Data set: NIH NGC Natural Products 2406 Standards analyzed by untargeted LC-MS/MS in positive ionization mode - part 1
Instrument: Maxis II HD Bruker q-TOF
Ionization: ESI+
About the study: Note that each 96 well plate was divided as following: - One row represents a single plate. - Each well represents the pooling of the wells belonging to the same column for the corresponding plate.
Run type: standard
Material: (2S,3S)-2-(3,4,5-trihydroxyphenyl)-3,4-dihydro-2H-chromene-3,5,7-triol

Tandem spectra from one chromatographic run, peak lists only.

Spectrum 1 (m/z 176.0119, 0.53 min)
72.947 [5]
86.005 [63]
87.999 [15]
95.011 [100]
95.113 [5]
97.995 [6]
100.984 [5]
104.015 [54]
107.003 [21]
108.998 [6]
109.027 [4]
116.008 [29]
118.997 [6]
120.004 [5]
125.015 [5]
146.009 [29]
152.970 [6]

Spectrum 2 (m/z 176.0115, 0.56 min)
76.999 [4]
86.006 [30]
86.997 [9]
95.010 [100]
96.007 [15]
98.933 [4]
104.015 [32]
109.990 [5]
116.008 [32]
146.010 [9]

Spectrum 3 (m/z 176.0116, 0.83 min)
77.989 [4]
86.006 [32]
86.996 [23]
95.010 [100]
104.016 [18]
107.003 [7]
116.007 [15]
125.013 [15]
146.013 [10]

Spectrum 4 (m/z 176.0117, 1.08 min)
72.993 [8]
76.999 [13]
77.990 [6]
86.006 [45]
86.994 [10]
87.008 [7]
95.011 [100]
96.008 [26]
104.017 [46]
106.994 [9]
108.992 [11]
116.005 [27]
125.014 [4]
142.971 [4]
146.007 [15]

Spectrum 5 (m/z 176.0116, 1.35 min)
86.005 [27]
89.988 [6]
95.009 [100]
96.000 [13]
104.015 [40]
107.004 [9]
116.006 [10]
117.015 [5]
146.010 [4]

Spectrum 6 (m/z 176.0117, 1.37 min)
76.996 [6]
86.005 [49]
86.992 [9]
95.010 [100]
96.007 [5]
99.004 [4]
104.014 [20]
116.004 [15]
137.004 [4]
146.007 [10]

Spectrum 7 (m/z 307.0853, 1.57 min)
85.031 [9]
92.943 [11]
95.050 [11]
111.044 [7]
115.055 [7]
117.037 [8]
121.029 [7]
131.055 [14]
133.032 [7]
134.005 [6]
135.042 [14]
137.900 [9]
139.040 [100]
140.045 [10]
167.069 [7]
175.113 [8]
177.060 [5]
181.056 [8]
195.064 [13]
205.054 [9]
230.156 [5]

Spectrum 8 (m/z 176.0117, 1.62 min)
77.988 [28]
79.016 [6]
79.984 [8]
86.003 [68]
86.036 [5]
86.072 [7]
86.994 [22]
87.996 [14]
89.019 [5]
94.987 [24]
95.009 [98]
96.004 [15]
104.016 [42]
106.012 [9]
107.001 [30]
107.993 [11]
109.986 [7]
115.966 [7]
116.006 [100]
117.004 [38]
117.998 [9]
118.956 [9]
120.967 [7]
125.012 [27]
137.002 [8]
146.008 [23]

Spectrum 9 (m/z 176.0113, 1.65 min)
77.990 [5]
86.005 [29]
86.995 [25]
94.070 [6]
95.010 [100]
96.006 [13]
104.014 [10]
106.940 [6]
107.002 [9]
116.006 [14]
116.986 [4]
146.012 [8]

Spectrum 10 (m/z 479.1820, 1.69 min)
85.014 [13]
85.029 [15]
87.043 [36]
93.071 [17]
98.999 [16]
109.066 [15]
115.044 [15]
121.067 [20]
127.076 [14]
133.056 [19]
135.045 [13]
152.047 [33]
153.056 [55]
163.040 [24]
163.151 [14]
166.063 [33]
167.071 [23]
170.059 [28]
177.130 [18]
178.060 [21]
179.075 [20]
181.085 [37]
182.058 [56]
185.085 [100]
186.075 [21]
194.061 [37]
195.068 [26]
209.081 [84]
212.087 [13]
223.098 [29]
227.089 [46]
251.093 [21]
263.091 [19]
276.103 [12]
281.103 [70]
299.119 [17]

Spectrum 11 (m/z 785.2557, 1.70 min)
123.047 [7]
139.041 [100]
140.044 [9]
163.038 [11]
169.052 [15]
177.051 [6]
181.049 [28]
185.085 [11]
195.069 [13]
223.064 [9]
242.108 [4]
271.080 [7]
289.078 [9]
307.083 [36]
308.094 [5]
331.090 [5]

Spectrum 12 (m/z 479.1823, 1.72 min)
125.058 [6]
126.068 [10]
136.051 [9]
139.077 [10]
144.060 [6]
153.055 [63]
154.064 [23]
167.071 [23]
169.051 [6]
170.058 [14]
178.064 [43]
179.034 [7]
181.089 [10]
182.058 [33]
185.083 [100]
186.094 [10]
191.041 [8]
194.062 [29]
195.063 [9]
196.072 [15]
197.083 [42]
206.065 [14]
209.082 [44]
221.061 [8]
222.070 [8]
223.102 [7]
227.093 [34]
233.042 [7]
251.092 [16]
265.107 [6]
277.113 [6]
281.102 [29]
299.189 [10]
301.056 [6]
317.121 [7]
401.091 [7]

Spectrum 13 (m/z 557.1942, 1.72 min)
79.023 [5]
85.030 [6]
115.040 [5]
125.061 [4]
153.057 [40]
154.064 [21]
167.071 [6]
170.060 [11]
178.066 [6]
185.083 [100]
186.086 [6]
194.059 [10]
195.064 [6]
197.083 [12]
209.082 [16]
227.094 [19]
251.095 [7]
281.105 [14]
299.117 [5]

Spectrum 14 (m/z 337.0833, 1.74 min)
98.976 [29]
125.062 [23]
131.002 [20]
134.020 [16]
136.949 [20]
139.039 [16]
143.003 [21]
153.017 [16]
153.056 [86]
154.062 [46]
157.039 [18]
158.020 [16]
158.997 [21]
161.015 [25]
167.003 [40]
167.077 [23]
170.067 [26]
171.004 [25]
185.044 [18]
185.084 [100]
189.009 [22]
202.053 [24]
208.171 [18]
223.055 [39]
228.049 [17]
232.056 [18]
247.015 [17]
253.057 [26]
259.049 [20]
259.070 [27]
259.792 [18]
263.060 [22]
268.011 [14]
268.071 [27]
281.035 [15]
319.064 [21]

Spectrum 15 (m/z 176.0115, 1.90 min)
77.002 [4]
86.003 [47]
86.999 [7]
95.010 [100]
95.967 [5]
95.999 [13]
104.016 [45]
106.985 [4]
116.009 [24]
126.011 [5]
134.013 [5]

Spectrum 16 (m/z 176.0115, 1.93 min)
76.999 [9]
77.990 [6]
86.004 [35]
86.994 [5]
95.009 [100]
96.003 [7]
97.008 [8]
104.014 [26]
116.007 [20]
125.012 [5]
146.011 [6]

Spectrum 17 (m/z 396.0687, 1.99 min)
82.037 [15]
84.960 [18]
110.983 [6]
121.029 [12]
128.987 [10]
140.980 [10]
143.008 [18]
198.010 [9]
200.011 [16]
219.022 [24]
222.039 [15]
225.065 [19]
238.039 [12]
257.050 [8]
275.046 [10]
303.050 [100]
305.059 [7]
318.057 [50]
327.065 [18]
329.967 [8]
333.051 [9]
337.029 [10]
340.995 [19]
351.050 [6]
359.010 [20]
360.018 [16]
377.021 [64]
377.098 [10]
379.054 [9]

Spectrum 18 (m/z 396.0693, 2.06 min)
97.031 [6]
100.998 [5]
115.038 [5]
116.044 [6]
124.989 [6]
126.971 [6]
128.988 [21]
143.004 [7]
157.084 [6]
161.020 [6]
165.090 [5]
175.117 [6]
179.021 [7]
188.073 [7]
195.027 [5]
197.013 [6]
200.143 [5]
202.010 [8]
204.044 [4]
214.093 [6]
219.020 [26]
223.022 [7]
231.023 [5]
245.018 [5]
303.052 [100]
304.057 [9]
327.056 [7]
340.996 [6]
358.059 [6]
359.009 [28]
374.295 [4]
376.027 [5]
377.016 [65]
378.013 [8]
379.029 [5]
393.030 [5]

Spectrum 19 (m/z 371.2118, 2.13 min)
95.088 [6]
107.088 [26]
109.074 [12]
109.103 [17]
111.081 [8]
118.078 [8]
121.104 [10]
133.103 [59]
137.018 [7]
137.073 [6]
137.095 [100]
138.104 [11]
147.115 [13]
149.077 [9]
151.108 [6]
158.080 [6]
173.131 [16]
174.133 [7]
191.144 [25]
194.995 [10]
209.157 [10]
218.012 [8]
219.021 [6]
241.119 [7]
250.965 [14]
254.087 [12]
255.185 [5]
301.146 [7]
336.203 [7]

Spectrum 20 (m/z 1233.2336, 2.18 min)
153.019 [100]
154.022 [13]
171.030 [7]
177.058 [11]
203.039 [5]
205.052 [11]
207.028 [6]
215.037 [6]
221.043 [7]
233.046 [28]
249.042 [6]
261.040 [5]
279.050 [16]
297.062 [15]
303.049 [39]
304.055 [12]
305.063 [6]
315.071 [70]
317.085 [5]
359.114 [22]
360.113 [7]
531.517 [5]
655.219 [4]

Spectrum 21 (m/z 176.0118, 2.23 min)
76.998 [9]
86.005 [28]
86.997 [7]
95.010 [100]
96.001 [7]
99.009 [4]
104.016 [29]
107.000 [4]
116.005 [21]
125.010 [5]
146.011 [7]

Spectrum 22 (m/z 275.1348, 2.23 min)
79.023 [84]
79.056 [7]
107.086 [11]
117.006 [5]
119.051 [6]
119.087 [8]
120.094 [5]
125.015 [5]
133.102 [45]
134.979 [6]
135.115 [15]
137.095 [4]
146.034 [5]
161.099 [24]
171.004 [6]
179.108 [41]
180.111 [5]
197.052 [5]
197.117 [100]

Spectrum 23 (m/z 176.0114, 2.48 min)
77.002 [7]
77.985 [4]
86.004 [41]
86.994 [5]
88.001 [6]
95.010 [100]
96.001 [8]
104.014 [27]
116.007 [18]
125.010 [4]
146.009 [9]

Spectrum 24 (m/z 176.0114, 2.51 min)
77.000 [15]
77.989 [8]
85.976 [6]
86.005 [62]
86.990 [4]
87.992 [5]
95.010 [100]
96.001 [10]
104.015 [35]
105.019 [5]
107.000 [10]
116.006 [35]
116.996 [5]
125.011 [10]

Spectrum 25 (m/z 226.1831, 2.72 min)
78.016 [3]
81.070 [2]
84.080 [7]
86.098 [25]
95.087 [18]
105.068 [4]
141.090 [3]
142.125 [3]
169.038 [3]
172.958 [4]
226.181 [100]

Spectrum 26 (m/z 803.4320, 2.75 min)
79.022 [14]
95.086 [10]
113.097 [47]
121.099 [7]
123.081 [5]
139.112 [9]
149.095 [7]
151.113 [7]
159.116 [9]
163.112 [10]
167.108 [22]
171.119 [12]
173.134 [7]
177.128 [8]
185.117 [9]
191.144 [8]
193.087 [7]
197.137 [5]
225.168 [6]
235.151 [7]
235.170 [5]
285.187 [7]
317.208 [11]
325.215 [6]
335.225 [10]
449.304 [31]
450.312 [11]
467.318 [33]
468.320 [16]
485.327 [100]
486.329 [22]
503.338 [86]
504.340 [19]
647.380 [11]
665.389 [54]
666.394 [19]

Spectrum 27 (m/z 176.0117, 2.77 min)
77.006 [6]
78.992 [4]
85.981 [4]
86.004 [28]
86.995 [7]
87.974 [4]
95.010 [100]
96.003 [4]
104.015 [55]
108.003 [6]
116.007 [23]
125.009 [10]
146.008 [6]

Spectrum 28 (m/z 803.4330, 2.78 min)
79.022 [28]
95.086 [20]
97.030 [7]
107.086 [11]
113.097 [81]
121.101 [15]
123.080 [21]
141.094 [8]
149.097 [23]
151.112 [12]
157.106 [8]
159.117 [10]
163.111 [8]
167.107 [26]
171.118 [22]
173.133 [18]
177.131 [7]
185.116 [12]
235.170 [10]
285.184 [8]
299.199 [9]
317.211 [15]
325.222 [12]
335.229 [12]
343.232 [8]
449.307 [37]
450.309 [14]
467.316 [69]
468.324 [12]
485.330 [100]
486.328 [21]
503.339 [100]
504.341 [26]
647.383 [13]
665.387 [45]
666.388 [12]

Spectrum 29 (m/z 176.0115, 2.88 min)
77.989 [6]
83.033 [4]
86.004 [20]
86.990 [11]
95.010 [100]
95.961 [5]
96.005 [13]
97.009 [5]
103.990 [4]
104.015 [13]
107.001 [13]
108.012 [5]
116.008 [24]
116.143 [7]
117.003 [5]
125.014 [15]
146.008 [11]

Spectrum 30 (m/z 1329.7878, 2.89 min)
95.085 [5]
107.086 [8]
113.097 [38]
123.079 [8]
133.103 [5]
139.112 [4]
141.092 [8]
149.097 [5]
151.113 [8]
161.099 [4]
163.114 [7]
167.109 [11]
171.116 [5]
175.113 [6]
185.122 [5]
217.159 [7]
255.178 [4]
285.187 [5]
317.212 [10]
325.217 [9]
335.224 [8]
371.216 [5]
393.247 [6]
431.293 [5]
449.306 [12]
467.319 [26]
468.322 [14]
483.313 [5]
485.328 [82]
486.331 [23]
503.337 [100]
504.342 [26]
505.347 [5]
647.382 [12]
1007.617 [5]

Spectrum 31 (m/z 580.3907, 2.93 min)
95.087 [8]
107.086 [13]
113.098 [50]
121.102 [9]
123.082 [12]
145.104 [11]
149.096 [9]
149.131 [13]
157.102 [9]
159.118 [23]
161.095 [9]
163.112 [12]
167.108 [33]
171.116 [9]
173.137 [7]
181.126 [8]
185.123 [14]
189.135 [8]
193.127 [9]
197.137 [8]
201.130 [9]
209.129 [8]
243.170 [11]
257.193 [13]
285.185 [10]
303.194 [9]
325.225 [9]
371.218 [10]
449.309 [9]
450.303 [8]
467.316 [42]
468.329 [7]
485.326 [100]
486.335 [20]
503.337 [99]
504.355 [12]

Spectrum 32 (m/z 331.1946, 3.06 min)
79.056 [12]
86.960 [13]
91.054 [55]
92.057 [13]
103.054 [25]
105.069 [52]
109.066 [13]
117.070 [38]
119.087 [100]
120.091 [17]
128.066 [25]
129.075 [23]
131.086 [19]
133.105 [50]
134.103 [13]
135.081 [27]
141.073 [18]
142.079 [15]
143.087 [28]
144.058 [15]
146.071 [18]
147.084 [58]
148.086 [21]
159.083 [39]
160.092 [17]
161.095 [54]
162.094 [11]
171.116 [20]
173.129 [13]
175.108 [12]
199.115 [33]
201.169 [14]
213.128 [15]
214.134 [18]
235.111 [15]
295.173 [25]

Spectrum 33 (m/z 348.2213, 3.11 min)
91.055 [37]
93.073 [22]
95.025 [10]
105.069 [28]
106.073 [9]
117.070 [18]
118.074 [9]
119.086 [76]
121.064 [21]
128.062 [15]
129.069 [10]
133.102 [10]
135.081 [29]
136.088 [14]
137.060 [9]
145.100 [49]
146.071 [30]
147.079 [100]
148.087 [11]
157.063 [14]
157.100 [10]
159.081 [17]
161.097 [74]
162.100 [18]
171.116 [14]
173.101 [16]
181.070 [13]
199.111 [20]
209.100 [10]
211.082 [12]
224.135 [9]
237.132 [8]
267.172 [19]
293.155 [11]
295.181 [21]
313.169 [9]

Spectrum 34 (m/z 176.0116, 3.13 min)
77.000 [11]
77.988 [9]
86.006 [37]
86.996 [11]
88.001 [5]
95.010 [100]
96.012 [4]
104.014 [26]
105.014 [4]
116.007 [36]
125.013 [16]
129.010 [5]
146.005 [8]

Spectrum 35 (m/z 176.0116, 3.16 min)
76.990 [5]
81.026 [5]
86.004 [9]
86.994 [8]
91.981 [5]
94.096 [4]
94.944 [5]
95.010 [100]
96.001 [20]
98.993 [6]
99.989 [4]
104.016 [43]
107.003 [14]
116.006 [51]
137.150 [6]
146.008 [8]

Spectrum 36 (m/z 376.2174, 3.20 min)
81.065 [5]
86.096 [54]
87.101 [15]
93.074 [10]
103.049 [5]
107.047 [5]
112.074 [11]
127.039 [6]
135.044 [28]
138.022 [6]
143.089 [6]
147.047 [27]
149.027 [9]
151.041 [18]
155.084 [6]
173.061 [7]
175.042 [18]
182.114 [7]
187.078 [7]
189.057 [6]
189.130 [7]
190.066 [6]
197.096 [4]
211.111 [6]
225.089 [6]
227.112 [7]
229.124 [4]
231.106 [6]
232.146 [5]
273.114 [5]
327.169 [8]
328.199 [8]
357.683 [7]
358.132 [7]
358.204 [100]
359.201 [32]

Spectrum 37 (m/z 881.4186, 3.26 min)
70.067 [9]
103.053 [5]
131.050 [100]
132.051 [7]
134.063 [6]
155.083 [8]
157.098 [12]
182.091 [10]
183.077 [18]
185.093 [6]
198.129 [9]
202.125 [6]
211.074 [5]
214.125 [28]
215.130 [5]
230.117 [7]
242.122 [29]
243.121 [7]
261.129 [8]
269.109 [8]
275.137 [6]
307.136 [9]
325.154 [6]
327.212 [25]
328.214 [7]
364.157 [6]
366.169 [49]
367.168 [8]
470.197 [23]
490.267 [8]
499.234 [9]
516.254 [45]
517.262 [7]
700.336 [16]
863.402 [7]
881.413 [67]

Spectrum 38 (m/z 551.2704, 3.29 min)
151.041 [100]
152.044 [6]
165.056 [57]
219.104 [4]
357.172 [11]

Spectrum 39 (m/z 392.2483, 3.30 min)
86.098 [74]
87.101 [4]
112.070 [5]
131.049 [4]
135.046 [66]
229.124 [5]
275.128 [4]
360.219 [100]
361.221 [12]

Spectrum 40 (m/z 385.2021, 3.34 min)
121.033 [14]
129.147 [10]
149.026 [28]
152.948 [6]
152.990 [8]
162.968 [9]
165.060 [6]
170.956 [14]
175.897 [5]
179.038 [5]
188.966 [6]
213.003 [6]
247.007 [10]
248.968 [10]
261.079 [6]
305.137 [9]
353.172 [100]
354.173 [11]
354.668 [5]
385.202 [25]
